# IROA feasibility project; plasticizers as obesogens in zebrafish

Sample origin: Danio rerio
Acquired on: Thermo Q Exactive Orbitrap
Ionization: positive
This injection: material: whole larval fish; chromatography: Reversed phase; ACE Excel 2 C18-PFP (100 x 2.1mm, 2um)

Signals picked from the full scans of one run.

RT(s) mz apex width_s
464 329.156 9.1e4 3
464 88.076 1.2e5 36
465 82.022 1.6e5 11
465 91.524 1.2e5 8
465 109.022 1.1e5 73
465 281.135 7.7e4 2
465 111.117 6.1e4 2
465 99.014 1.1e5 14
466 223.093 5.4e4 4
467 96.526 4.9e4 13
467 243.182 1.4e5 5
468 253.140 7.2e4 2
468 90.503 9.3e4 7
468 83.536 8.7e4 12
468 162.008 4.7e4 50
469 250.127 1.6e5 2
469 240.133 7.2e4 2
469 258.143 3.7e5 2
469 89.507 2.0e5 5
469 70.514 4.8e4 6
470 103.031 8.1e4 10
470 90.549 9.2e4 9
470 90.506 7.1e4 2
470 402.232 5.7e4 2
470 102.062 4.8e4 7
471 83.517 6.0e4 5
471 127.075 1.0e5 3
471 90.503 9.1e4 9
471 331.159 5.0e4 2
471 158.096 3.5e5 3
471 125.059 7.5e4 13
471 73.532 6.3e4 11
472 143.070 9.2e4 2
472 141.044 7.8e4 2
472 83.517 5.5e4 2
472 129.536 4.7e4 2
472 432.280 1.9e5 2
472 437.237 4.8e4 2
472 267.120 2.6e5 2
472 227.128 1.1e5 2
472 297.129 8.1e4 3
472 283.093 4.7e4 2
473 209.078 3.5e5 2
473 169.086 3.2e5 2
473 204.122 2.0e5 2
473 155.154 1.4e5 4
473 114.091 7.4e4 5
473 144.992 6.9e4 50
473 90.506 5.8e4 3
473 187.097 5.8e4 3
473 232.154 7.6e4 3
473 70.514 5.1e4 6
474 159.556 1.7e5 2
474 281.136 1.2e5 2
474 341.157 9.3e4 2
474 183.101 7.6e4 6
474 223.093 6.6e4 4
474 90.507 6.1e4 2
474 83.517 5.6e4 2
474 218.984 5.6e4 49
474 217.107 1.2e5 2
474 257.098 7.9e4 2
474 171.065 5.8e4 2
474 235.117 5.8e4 2
474 323.085 5.7e4 2
474 157.054 5.0e4 2
474 197.100 1.3e5 2
474 108.536 5.7e4 2
475 99.014 9.3e4 26
475 309.130 6.1e4 2
475 114.073 2.0e5 81
475 239.125 7.9e4 2
475 109.022 9.2e4 8
476 90.548 9.3e4 6
476 111.522 6.1e4 26
476 97.534 4.7e4 27
477 220.116 3.8e5 2
477 217.097 1.0e5 2
477 194.044 1.0e5 2
477 227.130 8.5e4 2
477 173.081 9.1e4 2
477 83.517 6.2e4 7
478 198.710 1.6e5 80
478 91.524 1.1e5 10
478 83.037 8.2e4 2
478 127.075 7.6e4 5
478 83.536 7.7e4 2
478 225.109 5.5e4 2
478 77.999 5.4e4 5
478 89.507 1.9e5 12
478 82.022 1.8e5 17
479 309.130 7.5e4 2
479 267.120 2.6e5 2
479 337.088 5.9e4 3
479 211.094 5.1e4 3
480 343.129 4.7e4 2
480 476.306 1.2e5 2
481 244.128 8.4e4 2
481 70.514 5.9e4 6
481 102.062 5.2e4 2
482 271.114 9.3e4 2
482 267.120 2.4e5 2
482 177.100 2.3e5 2
482 227.128 1.4e5 2
482 115.075 1.1e5 4
482 144.021 9.1e4 3
482 128.107 8.4e4 3
482 200.175 7.7e4 2
482 262.165 5.5e4 2
482 149.023 3.2e5 4
482 167.033 1.1e5 3
483 197.078 2.7e5 2
483 99.044 6.6e4 3
483 229.146 1.6e5 2
483 182.107 7.4e4 4
483 157.086 6.9e4 3
483 212.120 4.8e4 2
483 77.999 4.7e4 2
483 239.088 1.1e5 2
483 70.514 4.9e4 2
484 83.037 6.5e4 2
484 152.947 5.8e4 27
484 341.157 4.9e4 6
484 185.080 6.2e4 3
484 90.507 6.1e4 5
485 73.532 6.6e4 16
485 132.809 1.6e5 77
485 89.507 2.0e5 5
485 83.037 6.5e4 3
485 77.999 6.0e4 3
486 253.140 9.2e4 2
486 309.130 8.6e4 3
486 269.135 1.4e5 3
486 83.536 8.9e4 11
486 160.097 8.8e4 2
486 271.114 1.9e5 2
486 90.506 5.7e4 3
486 287.088 4.8e4 2
486 83.517 6.1e4 4
486 119.013 6.1e4 107
487 520.332 8.2e4 2
487 102.062 5.0e4 3
487 173.081 8.5e4 2
487 253.104 6.7e4 2
487 127.112 7.4e4 7
487 147.100 5.2e4 2
487 274.139 5.1e4 2
487 199.987 2.5e5 210
487 113.036 9.0e4 2
487 90.506 7.5e4 3
487 109.101 6.1e4 7
487 345.131 6.0e4 3
488 89.507 1.7e5 1
488 297.129 9.6e4 4
488 98.014 9.1e4 142
488 166.086 5.1e4 3
488 329.157 3.3e5 2
488 144.081 3.1e5 2
488 174.110 2.0e5 2
488 152.108 1.7e5 2
488 230.138 1.5e5 2
488 281.135 1.3e5 2
488 226.127 1.2e5 2
488 174.570 1.2e5 2
488 229.129 9.4e4 1
488 312.085 6.2e4 2
488 81.014 5.4e4 7
488 229.139 3.0e5 2
488 183.141 2.5e5 2
488 76.030 1.5e5 2
488 176.126 1.2e5 2
488 171.088 1.1e5 2
488 108.536 9.4e4 2
488 183.575 6.8e4 2
488 182.108 6.0e4 2
488 170.561 5.6e4 2
488 108.518 5.0e4 3
488 179.109 3.3e5 2
488 111.541 2.0e5 3
488 100.529 6.6e4 4
488 163.062 5.4e4 2
489 269.171 4.9e4 3
489 90.550 4.8e4 2
489 70.514 5.1e4 9
489 234.133 5.0e4 2
489 172.096 1.1e5 3
490 246.169 1.2e5 2
490 330.204 8.1e4 2
490 73.532 6.1e4 3
490 283.115 1.8e5 3
490 90.507 5.9e4 3
491 82.022 1.7e5 3
491 299.089 7.4e4 2
491 144.021 4.9e4 4
491 256.129 1.0e5 2
491 309.130 7.8e4 3
491 248.111 5.6e4 2
492 166.086 4.9e4 3
492 83.517 6.5e4 3
492 245.137 5.5e4 2
493 267.120 2.4e5 2
493 169.086 1.9e5 5
493 262.165 4.9e4 2
493 564.360 5.3e4 2
493 278.159 5.0e4 2
493 211.094 2.5e5 2
493 90.550 8.6e4 1
493 102.062 5.9e4 2
493 223.093 5.4e4 2
493 201.112 5.2e4 2
494 73.532 6.5e4 4
494 329.156 1.2e5 2
495 269.135 2.1e5 2
495 170.118 1.6e5 2
495 188.128 1.2e5 2
495 210.110 5.3e4 2
496 82.022 1.6e5 7
496 83.517 6.8e4 4
496 172.096 1.8e5 2
496 178.117 9.0e4 2
496 234.132 5.9e4 2
496 242.149 1.3e5 2
496 313.162 1.1e5 2
496 88.076 1.3e5 34
497 90.521 7.8e4 2
497 168.065 1.3e5 3
497 265.104 1.3e5 2
497 295.114 1.1e5 2
497 90.506 6.2e4 3
497 345.152 8.7e4 2
498 202.144 1.2e5 2
498 73.532 7.6e4 9
498 297.130 5.3e4 2
499 109.022 9.8e4 26
499 83.536 8.7e4 1
499 281.100 6.1e4 2
499 102.062 5.8e4 7
499 70.514 4.9e4 18
500 83.517 6.9e4 3
500 231.153 9.0e4 2
500 334.139 5.7e4 2
500 230.150 5.7e4 2
500 89.507 2.1e5 15
501 90.507 6.5e4 5
501 90.549 1.1e5 26
501 287.088 1.0e5 2
501 102.060 7.5e4 29
501 77.999 5.9e4 16
501 231.123 5.8e4 2
501 192.102 1.2e5 2
501 97.534 5.4e4 19
502 313.162 1.1e5 2
502 244.128 8.2e4 2
502 137.132 1.6e5 4
502 283.151 8.2e4 2
502 83.037 7.3e4 10
502 213.111 5.5e4 4
502 130.509 5.0e4 50
502 269.135 1.1e5 4
502 309.130 9.3e4 3
503 102.006 7.1e4 10
503 151.112 6.2e4 4
503 311.146 4.8e4 6
504 209.115 1.5e5 4
504 283.115 1.1e5 2
504 265.104 1.1e5 6
504 278.159 6.0e4 2
504 299.090 4.8e4 2
504 89.507 1.9e5 2
504 169.122 7.0e4 5
504 290.159 1.3e5 3
504 311.088 1.2e5 3
504 235.094 9.7e4 8
505 83.536 8.6e4 14
505 273.133 5.9e4 3
505 295.114 3.8e5 3
505 283.151 6.3e4 2
506 187.097 5.2e4 4
506 273.167 1.7e5 5
506 251.184 1.4e5 5
506 89.507 2.1e5 5
506 111.522 6.3e4 25
506 228.133 5.4e4 3
506 302.149 4.8e4 2
506 168.110 1.1e5 2
507 287.087 1.3e5 2
507 181.122 4.7e4 2
507 172.133 4.7e4 14
507 297.130 6.0e4 3
508 353.156 5.8e4 3
508 109.101 9.6e4 2
508 171.089 5.4e4 2
508 127.112 5.3e4 3
508 341.157 5.0e4 2
508 179.109 1.9e5 2
509 73.532 6.9e4 6
509 90.506 6.1e4 2
509 91.024 2.0e5 140
509 77.999 5.2e4 8
509 357.235 5.0e4 2
509 169.086 1.9e5 9
509 83.517 7.3e4 2
510 244.129 6.1e4 2
510 292.174 5.5e4 3
511 130.024 1.8e5 3
511 459.255 1.2e5 2
511 229.141 7.8e4 9
511 114.018 6.1e4 2
511 116.018 4.2e5 3
511 200.017 3.8e5 2
511 150.023 3.6e5 3
511 175.013 3.5e5 2
511 305.029 2.1e5 2
511 153.018 1.9e5 2
511 405.081 1.6e5 2
511 285.521 1.5e5 1
511 125.023 1.5e5 2
511 278.159 1.4e5 3
511 228.990 1.3e5 2
511 385.219 1.3e5 2
511 197.509 1.2e5 2
511 170.034 1.2e5 2
511 489.170 1.2e5 2
511 141.532 1.1e5 3
511 318.049 1.1e5 3
511 140.010 1.0e5 3
511 278.060 9.2e4 3
511 254.045 9.1e4 2
511 738.226 8.6e4 2
511 272.053 8.4e4 2
511 201.050 5.8e4 2
511 157.061 5.5e4 2
511 121.019 5.4e4 2
511 70.028 5.3e4 1
511 329.042 4.9e4 2
511 511.152 4.9e4 2
511 138.514 3.4e5 2
511 313.070 2.8e5 3
511 505.132 2.0e5 2
511 257.008 1.9e5 2
511 117.500 1.4e5 2
511 135.042 1.3e5 2
511 136.531 8.4e4 2
511 207.158 8.3e4 9
511 231.028 8.1e4 2
511 107.013 7.6e4 3
511 129.509 7.0e4 3
511 147.018 3.3e5 2
511 126.505 1.6e5 3
511 190.002 1.5e5 3
511 158.526 1.1e5 2
511 125.096 6.0e4 7
511 108.536 5.9e4 2
511 353.156 4.7e4 3
511 253.104 6.2e4 5
511 108.494 6.2e4 3
511 260.149 4.8e4 2
512 306.190 1.6e5 3
512 143.106 7.6e4 4
512 283.115 4.1e5 2
512 115.075 1.5e5 4
512 329.156 8.7e4 2
513 299.089 7.7e4 2
513 285.130 1.5e5 2
513 90.503 9.6e4 4
513 363.237 4.7e4 2
513 102.007 7.9e4 5
514 90.550 7.9e4 3
514 156.042 1.9e5 88
514 136.544 1.7e5 3
514 139.075 6.5e4 5
514 148.554 5.0e4 2
514 148.052 3.4e5 3
514 175.096 2.3e5 3
514 129.091 6.1e4 6
515 91.524 1.3e5 37
515 213.112 1.0e5 3
515 73.532 6.7e4 7
515 235.094 9.8e4 3
515 269.135 7.1e4 6
516 90.548 1.0e5 14
517 295.114 1.4e5 2
517 290.159 5.0e4 2
517 313.162 1.8e5 3
517 99.014 9.7e4 19
517 119.001 5.2e4 38
518 265.104 6.3e4 4
518 89.507 2.2e5 8
519 218.984 4.7e4 87
519 363.237 7.2e4 2
520 287.088 8.1e4 2
520 181.122 6.3e4 3
520 355.172 5.5e4 7
520 149.045 3.8e5 7
520 167.055 2.8e5 6
520 194.080 9.0e4 2
520 200.101 4.7e4 2
520 190.071 2.1e5 6
520 341.157 9.8e4 3
520 144.031 5.0e4 6
